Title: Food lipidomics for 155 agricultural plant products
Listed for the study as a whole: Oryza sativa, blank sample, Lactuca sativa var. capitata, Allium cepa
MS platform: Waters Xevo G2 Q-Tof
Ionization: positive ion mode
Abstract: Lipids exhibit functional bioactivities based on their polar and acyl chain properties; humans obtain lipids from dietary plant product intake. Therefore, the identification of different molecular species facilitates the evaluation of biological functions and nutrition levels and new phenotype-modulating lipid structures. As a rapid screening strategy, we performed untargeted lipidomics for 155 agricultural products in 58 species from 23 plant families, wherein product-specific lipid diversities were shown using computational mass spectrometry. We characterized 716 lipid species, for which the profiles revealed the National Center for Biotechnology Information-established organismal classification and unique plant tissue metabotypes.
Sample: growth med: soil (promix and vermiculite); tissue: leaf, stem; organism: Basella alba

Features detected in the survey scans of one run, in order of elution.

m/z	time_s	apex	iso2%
931.855	577	1.3e3	-
712.472	577	8.1e2	-
410.383	577	8.0e2	-
876.786	577	4.2e2	-
167.032	577	4.1e2	-
689.480	577	3.9e2	-
697.484	577	3.3e2	-
758.558	578	8.0e2	-
784.586	578	3.8e2	-
893.544	578	6.0e2	-
241.205	578	4.5e2	-
688.464	578	3.7e2	-
190.956	578	7.2e2	-
717.513	578	4.0e2	-
766.747	578	3.1e2	-
153.140	578	3.1e2	-
171.151	579	7.3e2	-
207.156	579	3.5e2	-
183.150	579	8.1e2	-
893.528	579	7.9e2	-
139.127	579	6.6e2	-
155.120	579	5.2e2	-
392.285	579	5.0e2	-
450.354	579	4.1e2	-
1366.426	579	3.2e2	-
872.569	580	8.0e2	-
714.503	580	6.1e2	-
691.498	580	5.3e2	-
984.873	580	4.7e2	-
747.614	580	4.6e2	-
301.216	580	3.4e2	-
147.935	580	1.0e3	-
999.908	580	6.4e2	-
997.893	580	5.7e2	-
693.446	580	4.6e2	-
710.465	580	4.0e2	-
195.124	580	3.4e2	-
128.108	580	9.0e2	-
1049.869	580	5.6e2	-
695.455	580	3.9e2	-
984.903	580	3.5e2	-
537.440	581	3.7e2	-
998.903	581	8.9e2	-
894.549	581	6.1e2	-
1007.883	581	3.9e2	-
121.121	581	3.2e2	-
279.161	581	3.2e2	-
151.122	581	7.5e2	-
717.533	581	3.2e2	-
782.551	581	3.1e2	-
894.535	581	5.7e2	-
1137.984	581	3.2e2	-
155.117	582	9.1e2	-
872.582	582	7.7e2	-
997.869	582	5.3e2	-
892.532	582	4.1e2	-
427.380	582	6.0e2	-
1111.751	582	5.2e2	-
926.758	582	3.4e2	-
1091.943	582	5.2e2	-
301.222	582	3.6e2	-
1091.906	584	7.1e2	-
881.831	584	6.4e2	-
1150.970	584	4.0e2	-
1021.689	584	3.4e2	-
747.602	584	1.6e3	-
190.959	584	9.0e2	-
1136.943	584	7.9e2	-
1034.884	584	6.8e2	-
893.538	584	6.8e2	-
195.121	584	3.1e2	-
1111.734	585	1.4e3	16
748.593	585	8.7e2	-
1136.969	585	7.8e2	-
880.844	585	6.2e2	-
1065.914	585	5.8e2	-
717.531	585	3.9e2	-
1025.825	585	1.3e3	41
880.822	585	8.1e2	-
188.960	585	6.6e2	-
716.520	585	5.3e2	-
199.168	585	4.8e2	-
1100.902	585	3.4e2	-
710.473	585	3.1e2	-
1109.743	586	8.7e2	-
1090.893	586	6.3e2	-
1112.754	586	5.5e2	-
142.123	586	4.4e2	-
1035.883	586	4.0e2	-
1150.945	586	5.3e2	-
758.571	586	4.5e2	-
1112.778	587	4.3e2	-
671.453	587	3.9e2	-
1076.909	587	3.5e2	-
1041.788	587	3.4e2	-
158.156	587	3.3e2	-
949.889	588	8.9e2	-
766.736	588	7.4e2	-
1046.886	588	6.5e2	-
907.517	588	5.2e2	-
909.842	588	4.9e2	-
156.141	588	4.9e2	-
1004.859	588	4.0e2	-
156.137	589	4.8e2	-
766.746	589	4.7e2	-
688.485	589	9.5e2	-
151.123	589	6.5e2	-
708.659	589	3.8e2	-
983.881	590	1.1e3	-
693.654	590	6.4e2	-
1136.958	590	4.4e2	-
692.514	590	3.6e2	-
982.862	590	1.5e3	-
712.481	590	5.3e2	-
724.697	590	4.1e2	-
696.671	590	3.6e2	-
766.758	590	3.5e2	-
974.908	591	1.1e3	-
536.436	591	6.5e2	-
716.528	591	5.3e2	-
935.862	591	4.7e2	-
710.683	591	3.8e2	-
974.888	592	1.4e3	-
714.515	592	9.2e2	-
689.486	592	5.2e2	-
1181.016	592	7.7e2	-
784.579	592	7.0e2	-
573.494	592	3.4e2	-
938.814	592	3.1e2	-
198.159	592	3.1e2	-
397.383	592	8.3e2	-
171.149	592	5.3e2	-
693.665	592	4.2e2	-
782.566	592	3.8e2	-
982.849	593	1.2e3	-
714.490	593	1.1e3	-
1062.925	593	9.8e2	-
188.955	593	7.2e2	-
682.649	593	5.1e2	-
937.825	593	4.2e2	-
219.175	593	3.3e2	-
975.908	593	8.0e2	-
872.580	593	7.3e2	-
718.531	593	3.9e2	-
1362.284	593	3.5e2	-
973.889	593	1.1e3	-
960.877	593	5.4e2	-
1003.876	593	4.9e2	-
411.388	593	4.6e2	-
971.882	593	4.1e2	-
716.527	593	3.9e2	-
125.112	593	3.3e2	-
188.958	594	7.8e2	-
935.887	594	4.4e2	-
908.827	594	4.3e2	-
1048.949	594	3.6e2	-
114.092	594	8.8e2	-
893.542	594	4.7e2	-
894.528	594	4.4e2	-
183.149	594	8.0e2	-
894.549	594	7.6e2	-
870.809	594	3.3e2	-
665.628	594	3.3e2	-
167.036	594	3.1e2	-
170.130	595	1.4e3	-
970.872	595	6.4e2	-
859.773	595	3.3e2	-
410.385	595	1.2e3	-
139.126	595	5.6e2	-
171.149	595	5.3e2	-
155.120	595	4.8e2	-
392.275	595	4.4e2	-
938.835	595	3.1e2	-
301.217	595	5.0e2	-
137.105	595	4.5e2	-
171.138	595	3.3e2	-
974.897	595	1.1e3	-
716.504	595	7.4e2	-
1499.384	595	5.6e2	-
1063.898	595	4.4e2	-
189.164	595	4.3e2	-
1330.224	595	3.5e2	-
892.538	595	3.5e2	-
170.153	596	3.9e2	-
536.434	596	6.3e2	-
871.804	596	3.2e2	-
760.582	596	7.2e2	-
682.643	596	3.4e2	-
899.855	597	1.6e3	-
1500.409	597	4.2e2	-
894.863	597	4.2e2	-
392.294	597	3.9e2	-
1501.436	597	6.3e2	-
129.104	597	7.4e2	-
893.531	597	6.4e2	-
171.153	597	4.4e2	-
959.890	597	1.2e3	-
898.833	597	1.2e3	-
155.115	598	5.6e2	-
125.107	598	5.5e2	-
